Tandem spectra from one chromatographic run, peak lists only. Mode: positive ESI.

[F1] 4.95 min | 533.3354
- Vs (>50%): 462.275
- S (20-50%): 337.260 463.281
- M (5-20%): 126.024 148.011 199.147 227.150 227.186 319.249 338.262 413.273 464.281 480.289 484.260 502.266
- W (<5%): 208.066 209.137 213.166 314.150 320.251 359.236 366.182 420.233 462.205 481.291 498.298 499.302 520.276

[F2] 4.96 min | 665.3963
- Vs (>50%): 622.040
- S (20-50%): 136.079 231.172 249.164
- M (5-20%): 70.067 84.046 86.097 101.071 169.138 183.153 197.136 211.147 230.119 250.165 258.114 277.162 292.136 324.234 405.222 534.267 540.022 560.269 612.212 621.926 623.044
- W (<5%): 181.101 496.816 614.210

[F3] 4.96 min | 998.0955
- Vs (>50%): 258.115 405.221 534.264 998.097
- S (20-50%): 249.165 277.161 421.181 441.320 535.268 730.964 843.475 882.507
- M (5-20%): 101.073 136.076 211.146 230.116 231.175 292.134 324.233 442.320 506.270 730.390 731.472 859.518 883.011 900.493 939.050 939.550

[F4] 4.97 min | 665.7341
- Vs (>50%): 622.038
- M (5-20%): 86.098 101.073 136.078 183.154 231.176 249.164 258.113 292.134 405.222 534.265 540.017 560.266 623.041
- W (<5%): 84.045 137.083 169.136 185.167 197.131 211.146 230.121 250.168 264.139 277.157 393.236 441.317 631.358 654.385

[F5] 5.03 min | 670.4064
- Vs (>50%): 622.042
- S (20-50%): 136.077 623.048
- M (5-20%): 70.069 86.097 129.106 155.080 181.101 183.154 197.130 199.184 227.178 228.177 292.132 293.133 342.247 376.226 390.737 421.183 461.778 534.265 540.003 647.353

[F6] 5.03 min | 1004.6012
- Vs (>50%): 136.079 169.137 197.132 229.158 292.134 421.179 624.886 625.391 939.560 1004.609
- S (20-50%): 185.168 213.160 227.181 258.112 310.220 342.244 534.267 625.892 647.354 648.350 657.055 686.408 882.531 883.540 921.858 940.557 941.570 985.587

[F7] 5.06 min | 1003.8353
- Vs (>50%): 169.137 197.133 229.159 310.219 624.889 625.391 939.557 940.561
- S (20-50%): 120.083 136.077 185.169 213.164 258.113 292.134 421.181 625.889 657.053 686.410 781.468 781.802 882.535 921.859 985.070 985.579
- M (5-20%): 744.107 883.541 922.192 941.567

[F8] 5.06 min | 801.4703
- Vs (>50%): 169.137 229.159 338.141 409.216 437.212
- S (20-50%): 86.099 120.084 136.078 183.151 185.169 197.132 211.148 310.219 342.246
- M (5-20%): 70.066 213.164 226.120 258.113 292.135 343.248 367.244 410.221 438.218 550.299 607.316 624.891 625.392 711.413

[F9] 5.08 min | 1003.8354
- Vs (>50%): 169.137 197.133 229.159 310.219 624.887 939.559
- S (20-50%): 120.083 136.078 185.169 213.164 258.114 292.134 421.179 625.391 882.535 940.562
- M (5-20%): 86.098 230.162 409.290 441.770 530.308 625.886 657.052 657.389 686.412 883.535 921.856 922.193

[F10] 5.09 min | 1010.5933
- Vs (>50%): 169.137 197.132 229.158 624.889 625.388 939.558 940.561
- S (20-50%): 120.083 136.078 185.168 213.164 258.111 292.136 310.219 421.179 625.893 666.398 686.413 753.456 882.537 883.534 930.861 931.211 931.536
- M (5-20%): 441.774 941.560 999.088 999.590

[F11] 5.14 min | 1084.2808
- Vs (>50%): 229.160 604.327 604.830 624.888 625.389 677.861 734.407 790.950 882.538 939.562 940.563 1001.038 1001.536
- S (20-50%): 258.113 292.135 421.180 519.275 568.810 605.327 649.355 678.363 678.868 686.411 734.905 791.448 798.403 1002.038 1052.648

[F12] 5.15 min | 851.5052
- Vs (>50%): 169.137 231.174 437.213
- S (20-50%): 183.152 197.132 211.147 324.233 338.142 409.215 441.315 550.297
- M (5-20%): 86.098 170.140 185.168 232.177 310.220 339.145 410.228 438.217 442.324 461.280 551.300 607.317 630.848 631.349 679.882 683.407 711.409

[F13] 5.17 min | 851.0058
- Vs (>50%): 169.138 231.176 338.142 409.216 437.211
- S (20-50%): 183.154 211.150 438.215 441.314 550.298
- M (5-20%): 136.077 170.141 197.133 232.179 310.215 324.234 339.143 410.220 442.319 461.275 510.815 522.302 607.320 630.851 683.412 711.405 730.962 735.921

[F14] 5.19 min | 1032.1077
- Vs (>50%): 136.079 169.136 197.132 213.164 310.219 342.248 681.430 681.932 995.620
- S (20-50%): 86.099 120.082 183.150 185.167 211.147 258.115 292.133 421.177 498.314 657.056 657.388 682.435 744.102 781.458 921.861 922.189 985.068 985.576 996.622

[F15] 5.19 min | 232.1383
- Vs (>50%): 204.105
- S (20-50%): 189.081 232.138
- M (5-20%): 161.087 162.094 175.102 176.110 203.097 205.109
- W (<5%): 133.088 134.098 135.105 143.075 146.102 147.104 158.101 160.083 174.092 187.101 190.087 202.088 216.044 217.110

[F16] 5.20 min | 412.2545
- Vs (>50%): 184.076
- M (5-20%): 104.109 125.001 185.079 229.185 258.119 412.251
- W (<5%): 86.098 394.245

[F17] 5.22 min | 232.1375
- Vs (>50%): 204.106
- S (20-50%): 189.082
- M (5-20%): 135.105 158.099 161.087 162.093 175.102 176.110 205.109 232.138
- W (<5%): 132.083 133.089 134.099 144.082 146.099 147.107 148.113 160.079 174.094 188.075 190.084 202.092 203.098 206.114 217.114

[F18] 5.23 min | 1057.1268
- Vs (>50%): 136.079 169.137 185.168 197.133 213.164 231.175 292.135 310.219 421.180 441.317 730.966 731.469 921.530
- S (20-50%): 86.098 120.084 258.112 442.316 615.882 657.052 731.968 743.769 781.461 781.803 921.856 922.195 922.529 985.076 985.585

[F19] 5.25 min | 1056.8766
- Vs (>50%): 136.079 169.137 197.132 213.163 231.175 310.219 441.314 730.965 731.470
- S (20-50%): 86.099 120.083 185.169 211.149 258.113 292.134 324.236 409.287 421.180 615.881 731.969 743.774 744.104 744.443 921.532 921.860 922.194 922.534 985.076

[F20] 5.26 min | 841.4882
- Vs (>50%): 120.082 136.078 143.121 169.136 185.168 197.133 292.134 519.272 604.325
- S (20-50%): 86.098 101.073 171.115 183.154 211.149 213.164 231.175 258.110 310.218 342.245 405.224 421.179 483.752 484.254 519.777 592.808 604.828 649.348 677.865

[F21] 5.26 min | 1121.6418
- Vs (>50%): 342.246 519.273 604.329 604.831 677.862 678.365 681.430 681.930 734.409 734.906 791.451 1001.032 1001.536 1052.648
- S (20-50%): 169.135 197.131 211.146 292.135 421.183 519.774 568.808 592.811 682.433 790.949 799.500 995.622 1002.039 1053.650

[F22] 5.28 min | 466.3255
- Vs (>50%): 337.259 412.292
- S (20-50%): 158.085 209.135 227.145 319.249 413.297
- M (5-20%): 135.117 147.118 157.105 169.106 199.151 210.119 211.151 213.166 215.186 223.152 225.167 227.184 228.152 229.164 241.193 264.163 295.249 309.263 320.252 338.262 414.308

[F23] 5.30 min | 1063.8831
- Vs (>50%): 86.098 136.078 169.136 185.170 197.132 231.175 292.133 310.218 441.316 730.966 731.469
- S (20-50%): 120.082 211.148 213.162 258.112 409.286 421.183 616.387 666.398 666.730 753.116 753.793 791.146 930.868 931.203 931.534 999.090 999.594

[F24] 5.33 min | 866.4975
- Vs (>50%): 143.120 231.174 483.753 519.273 519.773 604.325 604.830
- S (20-50%): 86.098 120.083 136.078 169.135 171.115 183.152 197.132 211.149 258.113 292.134 421.180 441.315 484.253 568.804 592.807 649.352 677.864 678.362 705.889 734.408 734.908

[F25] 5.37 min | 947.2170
- Vs (>50%): 339.172 726.911 727.412
- S (20-50%): 244.169 311.178 452.260 541.307 727.914 935.569
- M (5-20%): 86.099 169.133 211.147 312.197 340.176 342.184 395.270 424.266 440.258 455.274 496.320 523.297 542.310 583.328 584.332 728.414 737.431 836.500 936.577

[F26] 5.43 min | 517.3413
- Vs (>50%): 464.291
- S (20-50%): 465.294
- M (5-20%): 126.024 148.007 215.184 321.260 339.274 397.283 466.290 486.270 504.283
- W (<5%): 133.103 147.121 149.136 161.134 208.066 211.152 229.161 229.200 243.218 257.193 302.151 322.263 328.164 340.279 354.181 356.193 382.209

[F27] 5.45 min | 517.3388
- Vs (>50%): 464.290
- S (20-50%): 465.295
- M (5-20%): 121.102 126.023 148.007 208.060 215.185 321.267 339.274 397.268 466.290 486.276 504.287
- W (<5%): 135.120 149.134 201.168 229.161 482.307

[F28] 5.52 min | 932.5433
- Vs (>50%): 136.078 169.136 197.131 231.174 292.134 441.314 667.857 730.963 801.448 914.533
- S (20-50%): 86.097 183.152 211.147 258.113 310.216 339.210 410.250 421.178 510.811 539.303 541.290 557.318 603.330 668.356 668.857 688.357 731.467 915.535

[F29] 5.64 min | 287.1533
- Vs (>50%): 113.062
- S (20-50%): 201.057
- M (5-20%): 115.056 135.045 143.050 151.101
- W (<5%): 119.084 171.048

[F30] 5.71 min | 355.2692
- Vs (>50%): 355.270
- S (20-50%): 159.120 211.152
- M (5-20%): 105.072 107.087 119.087 131.087 133.102 145.103 147.121 157.104 161.137 169.105 171.120 173.134 185.136 187.151 199.151 201.169 213.167 225.169 227.186 239.183 245.159 247.173 254.210 261.188 273.190

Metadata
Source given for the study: food metagenome
Instrument: maXis
Study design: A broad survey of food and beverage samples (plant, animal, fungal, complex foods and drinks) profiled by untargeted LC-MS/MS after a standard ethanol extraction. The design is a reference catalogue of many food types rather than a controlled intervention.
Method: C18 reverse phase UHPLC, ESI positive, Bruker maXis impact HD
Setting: liquid
Extract: ethanol-water (9:1)
Food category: food_source_complex
Material: Infant_formula_NFS
Title: GFOP - Food - Beverage - Data set 1
Accession: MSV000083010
